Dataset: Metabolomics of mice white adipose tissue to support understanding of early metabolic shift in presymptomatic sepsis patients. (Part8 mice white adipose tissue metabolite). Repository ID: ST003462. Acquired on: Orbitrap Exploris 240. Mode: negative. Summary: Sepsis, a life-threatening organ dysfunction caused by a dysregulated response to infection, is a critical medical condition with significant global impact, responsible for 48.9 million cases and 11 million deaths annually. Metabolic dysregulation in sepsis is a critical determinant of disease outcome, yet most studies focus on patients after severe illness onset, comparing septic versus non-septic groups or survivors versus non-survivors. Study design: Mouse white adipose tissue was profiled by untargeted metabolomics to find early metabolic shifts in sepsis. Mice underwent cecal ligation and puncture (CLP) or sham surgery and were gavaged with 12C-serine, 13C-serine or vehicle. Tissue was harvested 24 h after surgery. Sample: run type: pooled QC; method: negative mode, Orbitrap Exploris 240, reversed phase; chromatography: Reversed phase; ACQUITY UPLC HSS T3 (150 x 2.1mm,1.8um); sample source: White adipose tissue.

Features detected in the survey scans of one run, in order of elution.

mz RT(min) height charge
793.137 8.84 1.2e5 -
761.199 8.84 1.2e5 -
561.174 8.84 9.5e4 -
455.187 8.85 1.4e5 -
570.210 8.85 7.3e4 -
388.890 8.85 3.5e4 -
446.162 8.86 1.7e5 -
436.132 8.86 1.5e5 -
377.162 8.86 1.0e5 -
445.149 8.86 9.5e4 -
394.152 8.87 1.2e5 -
133.906 8.87 9.7e4 -
472.109 8.87 5.1e4 -
104.929 8.88 4.2e4 -
121.905 8.88 4.1e4 -
474.193 8.88 3.2e4 -
223.901 8.89 9.0e4 -
483.791 8.89 4.3e4 -
223.951 8.89 3.8e4 -
349.867 8.90 5.4e4 -
200.859 8.91 4.5e4 -
598.779 8.91 3.5e4 -
754.740 8.92 5.4e4 -
294.880 8.92 3.9e4 -
406.862 8.92 3.7e4 -
407.879 8.92 3.6e4 -
793.691 8.92 3.3e4 -
600.007 8.94 1.5e5 1
511.962 8.94 1.1e5 -
513.960 8.94 9.6e4 -
519.996 8.94 9.3e4 -
518.041 8.94 8.7e4 -
503.067 8.94 7.2e4 -
617.767 8.94 3.5e4 -
458.862 8.94 3.2e4 -
219.950 8.95 7.0e4 -
576.028 8.95 5.9e4 -
524.775 8.95 4.6e4 -
172.894 8.95 4.0e4 -
690.750 8.95 3.7e4 -
573.789 8.95 3.4e4 -
673.743 8.95 3.2e4 -
661.062 8.96 6.5e4 -
191.932 8.96 5.0e4 -
231.871 8.96 4.5e4 -
660.824 8.96 4.0e4 -
127.942 8.96 3.8e4 -
530.792 8.96 3.8e4 -
146.884 8.96 3.3e4 -
517.779 8.96 3.3e4 -
498.103 8.96 3.2e4 -
457.099 8.97 1.3e5 1
447.144 8.97 1.1e5 -
102.934 8.97 9.1e4 -
525.087 8.97 9.0e4 -
515.131 8.97 4.9e4 -
263.866 8.97 4.3e4 -
147.939 8.97 4.3e4 -
338.874 8.97 4.0e4 -
603.030 8.97 3.9e4 -
519.778 8.97 3.6e4 -
302.874 8.97 3.4e4 -
174.865 8.97 3.4e4 -
441.127 8.97 3.4e4 -
223.902 8.98 1.1e5 -
396.146 8.98 9.5e4 -
593.074 8.98 6.9e4 -
164.836 8.98 5.7e4 -
224.909 8.98 4.7e4 -
126.874 8.98 4.3e4 -
488.779 8.98 3.9e4 -
295.882 8.99 4.9e4 -
323.169 8.99 3.9e4 -
256.921 8.99 3.9e4 -
165.844 8.99 3.6e4 -
654.805 8.99 3.4e4 -
380.160 9.00 5.0e4 -
293.179 9.00 4.4e4 -
251.938 9.00 4.0e4 -
738.767 9.00 3.4e4 -
159.008 9.00 3.4e4 -
276.896 9.01 3.3e4 -
204.018 9.02 4.5e4 -
178.904 9.02 3.8e4 -
212.921 9.03 4.9e4 -
355.850 9.03 3.4e4 -
131.944 9.03 3.3e4 -
544.818 9.04 4.0e4 -
221.843 9.04 3.4e4 -
418.130 9.06 1.6e5 -
398.072 9.06 1.3e5 -
400.069 9.06 9.1e4 -
431.107 9.06 6.1e4 -
187.889 9.06 3.9e4 -
672.780 9.06 3.5e4 -
403.849 9.06 3.4e4 -
114.949 9.06 3.2e4 -
210.867 9.07 6.0e4 -
285.207 9.07 4.5e4 -
536.300 9.07 4.1e4 -
482.138 9.08 1.2e5 -
489.174 9.08 7.1e4 -
417.208 9.08 7.1e4 -
438.178 9.08 6.9e4 -
421.188 9.08 6.5e4 -
499.130 9.08 6.0e4 -
484.135 9.08 4.8e4 -
305.870 9.08 4.2e4 -
159.887 9.08 4.2e4 -
498.106 9.08 4.1e4 -
470.113 9.08 3.7e4 -
89.941 9.08 3.4e4 -
481.793 9.08 3.2e4 -
514.148 9.09 1.5e5 -
550.125 9.09 8.3e4 -
434.137 9.09 7.3e4 -
738.023 9.09 6.2e4 -
444.166 9.09 5.9e4 -
593.099 9.09 5.5e4 -
508.134 9.09 5.0e4 -
407.879 9.09 4.9e4 -
480.140 9.09 4.9e4 -
476.104 9.09 4.7e4 -
490.169 9.09 4.3e4 -
463.151 9.09 4.2e4 -
248.922 9.09 3.5e4 -
127.942 9.10 5.2e4 -
455.188 9.10 4.9e4 -
87.925 9.10 4.2e4 -
202.929 9.10 4.2e4 -
398.887 9.10 3.4e4 -
86.947 9.10 3.3e4 -
171.947 9.11 4.3e4 -
324.908 9.11 3.7e4 -
462.878 9.12 7.9e4 -
522.192 9.13 1.1e5 -
524.189 9.13 6.0e4 -
250.884 9.13 4.5e4 -
860.677 9.13 3.5e4 -
188.888 9.13 3.3e4 -
327.906 9.13 3.3e4 -
542.249 9.14 2.1e5 1
555.226 9.14 6.6e4 -
318.798 9.14 4.7e4 -
176.949 9.14 3.3e4 -
394.817 9.17 3.5e4 -
414.851 9.17 3.2e4 -
223.901 9.18 1.2e5 -
312.837 9.18 4.2e4 -
256.867 9.18 4.0e4 -
678.797 9.18 3.7e4 -
146.884 9.18 3.2e4 -
506.204 9.19 8.4e4 -
219.845 9.19 5.8e4 -
199.887 9.19 5.6e4 -
703.133 9.19 4.3e4 -
165.844 9.19 4.0e4 -
206.855 9.19 3.5e4 -
489.214 9.20 1.7e5 -
219.951 9.20 1.0e5 -
557.202 9.20 9.0e4 -
567.157 9.20 5.6e4 -
635.145 9.20 5.2e4 -
654.806 9.20 4.1e4 -
327.906 9.20 3.6e4 -
141.936 9.20 3.4e4 -
188.888 9.20 3.3e4 -
182.902 9.20 3.2e4 -
218.952 9.20 3.2e4 -
171.879 9.21 5.9e4 -
102.934 9.22 9.6e4 -
100.953 9.22 4.4e4 -
673.742 9.22 3.5e4 -
223.901 9.23 1.1e5 -
416.150 9.23 4.6e4 -
616.768 9.23 3.9e4 -
357.922 9.23 3.2e4 -
544.818 9.24 5.0e4 -
126.874 9.24 4.5e4 -
466.796 9.24 3.8e4 -
227.901 9.25 4.4e4 -
104.929 9.25 4.3e4 -
330.899 9.25 4.1e4 -
340.203 9.25 3.5e4 -
263.866 9.25 3.3e4 -
709.991 9.26 1.6e5 1
373.204 9.26 1.1e5 -
699.962 9.26 1.1e5 -
480.103 9.26 1.1e5 -
520.162 9.26 8.6e4 -
510.133 9.26 7.8e4 -
470.074 9.26 5.7e4 -
490.132 9.26 5.3e4 -
701.961 9.26 4.8e4 -
452.108 9.26 4.6e4 -
461.178 9.26 4.3e4 -
447.092 9.26 4.0e4 -
191.946 9.26 3.5e4 -
482.100 9.26 3.5e4 -
187.097 9.26 3.4e4 -
179.903 9.26 3.2e4 -
421.078 9.28 2.1e5 -
418.130 9.28 1.3e5 -
436.046 9.28 1.0e5 -
431.107 9.28 8.5e4 -
423.075 9.28 6.5e4 -
402.066 9.28 5.4e4 -
201.867 9.28 4.7e4 -
597.790 9.28 3.3e4 -
284.878 9.29 3.3e4 -
594.837 9.29 3.2e4 -
624.707 9.30 3.8e4 -
259.919 9.30 3.2e4 -
314.848 9.30 3.2e4 -
250.145 9.31 8.7e4 -
184.890 9.31 4.6e4 -
669.749 9.31 4.3e4 -
541.824 9.31 4.1e4 -
248.922 9.31 3.5e4 -
178.904 9.31 3.2e4 -
371.291 9.32 7.0e4 -
617.768 9.32 4.0e4 -
256.921 9.32 3.2e4 -
306.908 9.33 4.5e4 -
793.691 9.33 3.6e4 -
608.736 9.33 3.5e4 -
766.696 9.34 4.1e4 -
518.830 9.35 4.0e4 -
538.801 9.35 3.3e4 -
126.905 9.35 3.2e4 -
525.772 9.36 3.2e4 -
343.893 9.36 3.2e4 -
598.779 9.37 3.9e4 -
219.950 9.38 1.0e5 -
462.878 9.38 7.3e4 -
191.932 9.38 5.5e4 -
308.864 9.38 4.5e4 -
390.873 9.40 5.3e4 -
417.849 9.40 4.1e4 -
539.826 9.40 3.4e4 -
602.765 9.40 3.3e4 -
102.933 9.41 7.5e4 -
131.944 9.41 3.9e4 -
690.751 9.41 3.8e4 -
324.908 9.41 3.5e4 -
330.827 9.41 3.4e4 -
511.827 9.42 5.7e4 -
327.831 9.42 4.9e4 -
118.993 9.42 3.3e4 -
372.899 9.42 3.2e4 -
492.195 9.43 1.7e5 1
361.166 9.43 8.8e4 -
378.157 9.43 6.7e4 -
505.173 9.43 6.7e4 -
515.201 9.43 5.3e4 -
266.896 9.43 4.6e4 -
274.960 9.43 4.2e4 -
429.154 9.43 4.2e4 -
124.891 9.43 3.8e4 -
158.939 9.44 5.4e4 -
171.947 9.44 4.7e4 -
174.951 9.44 4.7e4 -
132.923 9.44 4.4e4 -
285.853 9.44 4.0e4 -
235.827 9.44 3.9e4 -
515.823 9.44 3.7e4 -
290.890 9.44 3.2e4 -
539.103 9.45 1.2e5 -
471.115 9.45 1.2e5 -
461.159 9.45 1.1e5 -
410.162 9.45 1.1e5 -
342.854 9.45 5.7e4 -
607.090 9.45 5.6e4 -
463.890 9.45 4.8e4 -
524.775 9.45 4.3e4 -
214.880 9.45 3.4e4 -
357.922 9.45 3.4e4 -
502.224 9.46 7.1e4 -
794.084 9.46 5.3e4 -
497.850 9.46 5.0e4 -
175.962 9.46 4.9e4 -
224.909 9.46 4.0e4 -
564.197 9.46 3.9e4 -
669.749 9.46 3.8e4 -
117.000 9.46 3.8e4 -
468.817 9.46 3.7e4 -
219.951 9.47 1.1e5 -
675.078 9.47 7.6e4 -
666.060 9.47 5.6e4 -
529.146 9.47 4.8e4 -
204.897 9.47 3.9e4 -
348.839 9.48 3.8e4 -
573.332 9.49 1.8e5 1
238.858 9.49 4.5e4 -
538.827 9.49 3.7e4 -
630.765 9.49 3.6e4 -
172.894 9.49 3.4e4 -
517.779 9.49 3.3e4 -
223.901 9.51 1.3e5 -
314.848 9.51 3.6e4 -
114.949 9.52 3.5e4 -
151.884 9.53 7.2e4 -
112.988 9.53 4.1e4 -
206.855 9.53 3.8e4 -
146.884 9.53 3.6e4 -
541.824 9.53 3.3e4 -
102.934 9.54 8.4e4 -
119.033 9.54 3.9e4 -
591.986 9.54 3.7e4 -
173.876 9.54 3.4e4 -
187.889 9.54 3.3e4 -
617.358 9.55 1.0e5 -
610.810 9.55 4.8e4 -
690.750 9.55 3.2e4 -
793.691 9.56 3.8e4 -
218.952 9.57 3.6e4 -
262.858 9.57 3.5e4 -
305.870 9.57 3.5e4 -
305.910 9.57 3.4e4 -
321.872 9.57 3.4e4 -
149.004 9.57 3.4e4 -
538.316 9.58 1.2e5 -
661.384 9.58 8.3e4 -
654.805 9.58 4.0e4 -
464.164 9.58 3.3e4 -
204.018 9.59 5.1e4 -
530.792 9.59 4.6e4 -
312.837 9.60 4.3e4 -
171.886 9.60 4.2e4 -
259.872 9.60 3.9e4 -
131.944 9.60 3.6e4 -
187.097 9.60 3.4e4 -
483.792 9.60 3.2e4 -
219.950 9.62 1.2e5 -
102.934 9.62 8.2e4 -
705.410 9.63 4.9e4 -
598.854 9.63 4.7e4 -
384.874 9.63 4.0e4 -
616.767 9.63 3.7e4 -
86.947 9.63 3.4e4 -
343.893 9.63 3.4e4 -
790.696 9.63 3.3e4 -
126.905 9.63 3.2e4 -
101.981 9.64 4.1e4 -
550.799 9.64 3.6e4 -
271.874 9.64 3.5e4 -
749.437 9.65 4.6e4 -
83.931 9.65 4.0e4 -
348.839 9.65 3.2e4 -
308.864 9.66 4.6e4 -
147.939 9.66 4.0e4 -
518.831 9.66 3.6e4 -
394.817 9.66 3.5e4 -
203.074 9.66 3.2e4 -
617.767 9.67 5.0e4 -
535.807 9.67 3.7e4 -
216.870 9.67 3.5e4 -
468.817 9.68 4.0e4 -
417.849 9.68 3.7e4 -
131.935 9.68 3.7e4 -
201.867 9.68 3.5e4 -
181.907 9.68 3.4e4 -
411.881 9.69 5.7e4 -
362.941 9.69 5.0e4 -
557.813 9.69 3.5e4 -
384.861 9.70 6.1e4 -
530.867 9.70 5.7e4 -
393.894 9.70 5.1e4 -
519.778 9.70 4.2e4 -
462.878 9.71 7.1e4 -
538.826 9.71 3.4e4 -
464.803 9.73 4.1e4 -
598.854 9.73 3.4e4 -
474.781 9.74 4.2e4 -
398.887 9.74 3.5e4 -
134.988 9.74 3.3e4 -
471.327 9.76 4.6e4 -
165.894 9.76 3.9e4 -
231.871 9.76 3.7e4 -
266.896 9.76 3.5e4 -
174.926 9.77 4.6e4 -
136.892 9.77 3.5e4 -
147.942 9.77 3.3e4 -
223.901 9.78 1.1e5 -
325.907 9.78 5.1e4 -
498.785 9.78 4.6e4 -
539.826 9.78 3.3e4 -
219.951 9.79 9.5e4 -
294.954 9.79 6.5e4 -
793.691 9.79 4.9e4 -
270.971 9.80 4.4e4 -
463.890 9.80 3.7e4 -
214.880 9.80 3.6e4 -
209.929 9.80 3.2e4 -
102.934 9.81 1.0e5 -
308.864 9.81 4.4e4 -
690.749 9.81 3.5e4 -
159.008 9.81 3.3e4 -
384.935 9.82 4.8e4 -
184.890 9.82 4.0e4 -
